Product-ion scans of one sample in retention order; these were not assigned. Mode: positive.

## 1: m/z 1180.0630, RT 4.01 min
ProductMz,height
259.0592,999
943.9913,506
260.0612,253
704.2076,174
701.2003,168
148.9385,164
124.1001,155
181.0864,155
945.9966,155
395.1368,148

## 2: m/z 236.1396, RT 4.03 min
ProductMz,height
142.1230,999
100.9691,224
132.9483,224
136.0492,207
124.1156,195
115.0607,191
107.0827,178
114.9348,178
147.9104,170
182.9149,162

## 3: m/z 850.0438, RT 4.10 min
ProductMz,height
808.0019,999
808.9861,278
675.9695,257
646.0526,219
694.0051,215
263.8111,207
498.1581,202
248.9210,190
676.0273,181
269.0382,177

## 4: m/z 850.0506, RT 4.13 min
ProductMz,height
808.0002,999
809.0094,787
459.5217,400
583.9792,319
203.0702,312
563.9655,306
317.9312,281
236.9650,269
347.9945,269
354.0952,262

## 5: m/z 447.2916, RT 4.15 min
ProductMz,height
447.2970,999
293.0839,387
322.0750,273
174.0506,172
222.0843,169
282.0778,160
207.0862,156
341.0715,153
182.0788,150
355.1050,150

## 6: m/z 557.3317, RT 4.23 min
ProductMz,height
223.1072,999
137.0601,434
177.0534,298
206.0811,296
279.1706,286
163.0720,174
224.1089,149
193.1212,111
178.0879,108
280.1650,85

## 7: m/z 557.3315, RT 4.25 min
ProductMz,height
223.1085,999
137.0593,432
163.0755,386
206.0808,262
177.0559,246
279.1714,196
233.1212,118
193.1244,97
224.1127,87
131.0506,84

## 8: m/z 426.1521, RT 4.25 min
ProductMz,height
153.0370,999
138.0158,781
426.1525,755
396.1051,404
139.0641,271
325.1019,266
223.1206,262
191.0080,249
314.2194,249
230.0984,244

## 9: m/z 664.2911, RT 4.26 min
ProductMz,height
301.1501,999
302.1555,464
335.1355,232
386.1197,230
341.1413,211
354.1476,172
187.7950,167
389.8650,151
346.1480,146
341.1024,143

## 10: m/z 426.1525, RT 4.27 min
ProductMz,height
138.0161,999
426.1541,836
246.0310,443
301.0282,438
137.0552,342
228.9615,314
397.1095,303
138.0660,281
285.1762,281
346.2701,281

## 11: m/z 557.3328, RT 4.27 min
ProductMz,height
223.1076,999
137.0599,393
177.0532,352
279.1696,228
224.1101,211
206.0806,178
163.0759,103
193.1205,101
233.1189,80
262.1446,74

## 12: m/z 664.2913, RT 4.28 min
ProductMz,height
301.1511,999
302.1562,221
323.1318,171
341.1432,142
193.1180,140
183.2381,110
303.1604,110
192.8277,98
283.0412,88
342.1639,87

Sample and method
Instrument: maXis
Study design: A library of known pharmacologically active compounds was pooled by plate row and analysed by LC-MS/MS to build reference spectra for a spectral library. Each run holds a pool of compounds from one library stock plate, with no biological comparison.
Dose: 10 µM
Run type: standard
Extract: methanol
Data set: NIH Pharmacologically Active Library
MassIVE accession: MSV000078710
